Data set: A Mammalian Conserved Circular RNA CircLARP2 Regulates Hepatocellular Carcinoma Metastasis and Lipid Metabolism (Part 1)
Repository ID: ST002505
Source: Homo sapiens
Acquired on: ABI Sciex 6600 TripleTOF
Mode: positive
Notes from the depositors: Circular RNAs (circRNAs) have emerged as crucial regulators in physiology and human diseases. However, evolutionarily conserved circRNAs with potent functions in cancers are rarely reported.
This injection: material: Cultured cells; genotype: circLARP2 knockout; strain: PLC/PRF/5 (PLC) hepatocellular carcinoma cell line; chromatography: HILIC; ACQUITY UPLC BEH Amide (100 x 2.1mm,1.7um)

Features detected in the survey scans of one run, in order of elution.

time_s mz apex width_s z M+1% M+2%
681 1550.1802 3.6e6 5 1 80 -
681 844.6191 2.1e6 5 - - -
681 1478.1847 5.4e6 8 1 97 38
681 819.6059 4.6e6 8 - - -
681 684.5542 3.0e6 5 - - -
681 251.2000 2.4e6 11 - - -
681 1556.2028 1.9e6 4 - - -
682 804.5892 1.5e7 8 1 45 20
682 1504.1927 4.1e6 16 1 90 -
682 664.4563 2.7e6 16 - - -
683 653.5488 9.1e6 7 1 50 18
683 540.5342 7.9e6 8 1 47 -
683 810.6348 7.8e6 11 - - -
683 833.6223 4.8e6 8 - - -
683 764.5573 3.7e6 6 1 46 -
683 1530.2047 2.8e6 10 - - -
683 698.5067 2.1e6 5 - - -
683 1468.9196 1.8e6 4 - - -
683 782.6042 1.7e7 7 1 53 -
683 535.5077 3.6e6 7 1 42 -
683 706.5374 2.9e6 9 1 58 -
683 1470.1136 1.8e6 5 - - -
684 888.6462 2.0e7 7 1 59 -
684 1496.1063 3.1e6 5 1 68 -
684 282.2786 2.8e6 11 - - -
684 792.5508 2.5e6 6 1 80 -
684 847.6857 2.2e6 6 - - -
684 1446.0948 2.1e6 7 1 107 -
685 629.5490 2.5e7 8 1 51 10
685 1448.1407 9.1e6 9 1 92 -
685 313.2730 8.1e6 9 1 23 -
685 1558.2132 5.1e6 7 - - -
685 1378.0619 4.1e6 4 1 79 -
685 811.6377 3.8e6 17 - - -
685 1132.7691 3.2e6 6 1 88 -
685 436.2814 3.1e6 6 - - -
685 1585.2301 3.0e6 7 - - -
685 1560.2207 2.9e6 6 - - -
686 862.6306 2.7e7 7 1 43 -
686 724.5235 1.8e7 10 1 57 -
686 735.5700 3.7e6 3 - - -
686 834.5951 3.2e6 9 - - -
686 740.4921 2.1e6 6 - - -
686 1451.1488 1.6e6 9 - - -
686 1481.2042 1.6e6 6 - - -
686 266.2837 9.4e6 9 - - -
687 1474.1583 8.1e6 11 1 86 -
687 1472.1046 7.5e6 8 1 93 -
687 1514.1515 5.9e6 8 1 100 -
687 716.5566 3.0e6 16 - - -
687 1426.0583 2.5e6 6 1 75 -
687 803.6624 2.3e6 9 - - -
688 1434.0891 1.1e7 7 1 90 38
688 340.2922 9.8e6 9 - - -
688 1460.1055 5.7e6 8 1 111 70
688 1450.1479 4.4e6 9 - - -
688 1500.1605 3.0e6 6 - - -
689 438.2972 3.0e6 8 - - -
689 684.5306 2.2e6 7 - - -
689 874.6665 2.2e6 6 - - -
689 462.2971 1.8e7 8 1 26 -
689 575.4297 1.7e7 5 1 43 -
689 617.5492 1.3e7 8 1 55 -
689 808.6205 8.6e6 10 1 54 -
689 740.5566 7.3e6 17 - - -
689 836.6489 6.5e6 8 1 36 -
689 620.4874 5.0e6 4 - - -
689 1433.1043 4.6e6 9 - - -
689 638.5579 4.2e6 8 - - -
689 1437.1381 3.5e6 5 - - -
689 391.2800 3.3e6 18 - - -
689 915.6664 3.0e6 7 - - -
689 1510.1285 2.5e6 3 - - -
689 1488.1370 2.3e6 8 - - -
689 480.3073 2.0e6 5 - - -
689 267.2870 1.9e6 7 - - -
689 685.5320 1.7e6 6 - - -
690 611.5386 2.4e7 6 1 44 11
690 1504.1063 4.5e6 5 1 96 105
690 767.5758 3.1e6 21 - - -
690 1487.1531 1.6e6 6 - - -
690 1430.0927 2.4e7 7 1 97 46
690 1480.1070 1.6e7 5 1 92 45
690 392.2916 1.0e7 8 1 28 -
690 774.5414 6.2e6 6 1 52 -
690 308.2940 5.8e6 9 1 26 -
690 484.2816 4.8e6 5 - - -
690 294.3150 4.3e6 5 - - -
690 808.5820 3.2e6 24 - - -
690 1526.1888 2.6e6 6 - - -
690 279.2676 2.6e6 9 - - -
691 890.6613 2.3e7 10 1 65 20
691 782.5672 9.4e6 8 1 52 -
691 637.5550 9.0e6 6 - - -
691 361.2729 7.9e6 8 1 26 -
691 750.5383 6.6e6 9 - - -
691 1464.1347 5.4e6 6 1 78 53
691 914.6617 4.7e6 7 - - -
691 741.5611 4.5e6 13 - - -
691 791.5754 3.6e6 7 - - -
691 1501.1712 2.9e6 8 - - -
691 641.5495 2.7e6 5 - - -
691 1511.1235 2.5e6 4 1 89 -
691 1463.1495 2.0e6 5 - - -
692 390.2759 1.7e7 11 - - -
692 834.6358 1.4e7 9 1 66 -
692 387.2884 3.5e6 5 - - -
692 311.2573 2.1e6 5 - - -
693 751.5482 8.7e6 7 - - -
693 678.5427 5.6e6 7 1 35 -
693 1455.9105 3.4e6 4 - - -
693 292.2992 3.3e6 12 - - -
693 1566.1834 3.6e6 6 1 99 69
694 684.2010 2.0e7 7 1 71 53
694 1490.1505 1.3e7 7 1 103 51
694 784.5813 8.6e6 8 - - -
694 852.6434 7.3e6 7 - - -
694 1540.1664 6.0e6 7 1 93 -
694 944.6999 4.3e6 7 - - -
694 1525.1828 4.0e6 9 - - -
694 1508.2006 3.3e6 5 1 95 -
694 338.3407 1.6e6 13 - - -
695 1516.1656 1.6e7 6 1 87 43
695 1534.2132 1.1e7 6 1 99 39
695 1522.2170 8.9e6 4 1 77 67
695 807.6355 5.4e6 4 - - -
695 690.5651 3.5e6 4 - - -
695 1454.9088 3.1e6 4 - - -
695 602.5849 2.8e6 7 - - -
696 563.5353 1.1e7 16 1 46 -
696 1560.2269 8.9e6 12 1 101 -
696 918.6854 6.0e6 7 1 57 -
696 1584.2260 5.3e6 5 1 99 96
696 1520.1925 4.3e6 5 1 98 -
696 945.7030 4.1e6 4 - - -
696 576.5688 2.6e6 4 - - -
696 269.2106 1.8e6 20 - - -
696 1573.2600 9.9e6 7 1 108 67
696 659.5957 9.0e6 6 - - -
696 1493.1669 5.5e6 8 - - -
696 1588.2334 2.9e6 7 - - -
696 633.5805 2.9e6 8 - - -
697 811.6026 1.8e7 22 - - -
697 1542.1803 4.6e6 13 - - -
697 706.5610 3.8e6 9 - - -
698 1546.2121 8.6e6 9 1 129 -
698 688.5487 4.9e6 6 - - -
699 1562.2287 4.6e6 12 - - -
699 1598.2137 3.0e6 14 - - -
700 916.6791 5.5e6 11 1 71 -
700 1572.2224 4.0e6 9 - - -
700 1631.2625 3.2e6 11 - - -
700 1543.1829 4.2e6 13 - - -
700 1519.1811 3.4e6 9 - - -
701 690.5426 5.7e6 9 - - -
701 589.5521 4.8e6 9 - - -
701 613.5559 3.1e6 8 - - -
702 1629.2603 1.5e7 14 1 59 -
702 1611.2389 2.4e6 10 - - -
703 217.8411 3.1e6 12 - - -
703 1544.1895 2.9e6 10 - - -
703 549.4864 2.3e6 10 - - -
704 1625.2966 3.6e6 5 1 98 65
704 970.7185 3.6e6 13 - - -
704 866.6530 3.4e6 7 - - -
704 1628.2555 1.3e7 15 - - -
704 1599.2818 1.2e7 8 1 101 68
704 1534.2128 3.0e6 6 - - -
705 524.5396 4.2e6 5 - - -
705 1588.2450 2.5e6 7 - - -
706 796.5829 1.5e7 9 1 58 -
706 1558.1761 8.9e6 6 1 102 -
706 1584.1968 4.6e6 9 1 121 -
706 610.5393 3.1e6 12 - - -
707 838.6255 1.1e7 15 1 60 -
707 740.5579 7.6e6 7 1 57 -
707 826.5715 5.0e6 23 - - -
707 1613.2604 3.5e6 7 - - -
708 775.5994 5.1e6 21 - - -
708 655.5640 4.4e6 7 - - -
708 1587.2428 3.9e6 18 - - -
708 833.6495 1.1e7 13 - - -
708 890.6627 6.1e6 9 - - -
708 792.5517 5.8e6 6 1 56 -
708 628.6004 1.6e6 4 - - -
709 807.6353 8.6e6 8 1 56 -
709 575.5021 3.4e6 17 - - -
710 1575.2523 5.6e6 11 - - -
710 681.5799 2.8e6 6 - - -
710 1592.1987 1.8e6 11 - - -
710 378.2753 1.6e6 5 - - -
711 822.5964 5.7e6 7 1 80 -
711 891.6663 3.7e6 11 - - -
711 1120.7694 3.6e6 5 1 54 -
711 659.5954 3.3e6 7 1 48 -
711 1531.1836 2.0e6 5 - - -
711 872.6504 1.0e7 6 - - -
711 782.6020 9.6e6 7 1 52 -
711 792.5885 7.3e6 10 1 48 -
711 834.6515 5.8e6 12 1 31 -
